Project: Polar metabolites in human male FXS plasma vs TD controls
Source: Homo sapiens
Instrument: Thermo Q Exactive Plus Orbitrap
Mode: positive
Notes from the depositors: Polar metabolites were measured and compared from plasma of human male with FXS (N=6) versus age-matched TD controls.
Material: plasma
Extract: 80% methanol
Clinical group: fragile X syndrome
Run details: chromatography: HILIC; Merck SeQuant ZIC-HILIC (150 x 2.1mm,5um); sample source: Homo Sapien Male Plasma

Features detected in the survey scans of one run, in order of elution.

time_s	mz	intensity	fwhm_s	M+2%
296	223.107	7.7e4	43	-
296	245.059	7.6e4	11	-
296	71.073	6.9e4	17	-
296	811.602	6.6e4	16	-
296	134.117	5.7e4	22	-
296	178.097	5.5e4	20	-
296	169.061	5.1e4	16	-
298	153.102	1.6e5	110	-
298	118.091	1.1e5	9	-
298	137.082	1.1e5	52	-
298	112.076	9.2e4	49	-
298	178.072	8.3e4	37	-
298	128.126	7.5e4	39	-
298	160.061	6.2e4	21	-
298	164.118	5.7e4	22	-
298	105.113	4.2e4	13	-
299	179.118	1.6e5	52	-
299	150.112	7.3e4	32	-
299	236.072	6.6e4	37	-
299	212.105	6.4e4	7	-
299	785.587	6.1e4	20	-
299	144.927	5.9e4	14	-
299	518.493	5.7e4	14	-
299	108.081	5.0e4	9	-
301	88.112	3.7e5	47	-
301	113.071	3.2e5	53	-
301	126.066	2.5e5	19	-
301	149.071	2.0e5	195	-
301	193.097	1.4e5	21	-
301	294.154	1.3e5	14	-
301	152.082	1.1e5	47	-
301	167.101	8.2e4	17	-
301	232.082	7.9e4	16	-
301	176.118	7.5e4	24	-
301	179.081	6.9e4	33	-
301	160.901	6.3e4	19	-
301	284.331	5.8e4	20	-
301	122.060	5.5e4	14	-
301	177.113	5.4e4	30	-
301	100.051	5.3e4	16	-
